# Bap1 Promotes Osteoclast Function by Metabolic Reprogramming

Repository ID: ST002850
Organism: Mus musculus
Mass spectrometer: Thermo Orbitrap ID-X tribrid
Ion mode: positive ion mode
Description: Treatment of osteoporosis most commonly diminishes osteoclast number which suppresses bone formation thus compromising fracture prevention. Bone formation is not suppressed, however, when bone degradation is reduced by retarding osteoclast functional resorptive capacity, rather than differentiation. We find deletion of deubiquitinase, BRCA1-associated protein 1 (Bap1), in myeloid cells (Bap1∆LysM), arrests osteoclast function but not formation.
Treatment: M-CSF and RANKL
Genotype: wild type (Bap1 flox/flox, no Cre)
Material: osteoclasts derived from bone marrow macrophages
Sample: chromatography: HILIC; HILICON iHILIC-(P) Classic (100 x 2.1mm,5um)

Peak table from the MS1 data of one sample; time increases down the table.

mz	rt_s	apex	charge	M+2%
355.954	854	3.4e3	-	-
102.128	856	4.1e4	-	-
376.893	856	9.9e3	-	-
257.948	856	6.8e3	-	-
498.835	856	4.6e3	-	-
128.954	860	2.8e4	-	-
194.085	861	1.6e4	-	-
101.107	861	3.7e3	-	-
508.286	863	5.5e3	2	-
161.071	863	3.0e3	-	-
136.062	865	5.1e4	-	-
123.057	867	5.3e3	-	-
476.852	869	3.2e3	-	-
98.071	871	1.5e5	-	-
198.953	871	9.9e4	-	-
111.080	871	6.2e3	-	-
540.822	871	3.1e3	-	-
174.001	871	3.0e3	-	-
144.982	873	1.5e5	-	-
171.113	873	5.6e4	-	-
151.097	873	1.2e4	-	-
72.044	873	3.1e3	-	-
132.077	875	6.2e3	-	-
119.040	879	3.7e3	-	-
230.139	879	3.1e3	-	-
458.851	881	4.7e3	-	-
410.041	881	3.2e3	-	-
128.954	883	3.1e4	-	-
111.080	883	6.1e3	-	-
119.060	883	3.1e3	-	-
137.046	887	3.6e3	-	-
182.092	887	3.1e3	-	-
274.944	887	3.1e3	-	-
97.065	891	5.7e3	-	-
111.080	895	6.0e3	-	-
167.107	895	3.6e3	-	-
149.023	895	3.3e3	-	-
198.953	897	9.0e4	-	-
131.118	897	4.4e4	-	-
121.040	899	3.1e3	-	-
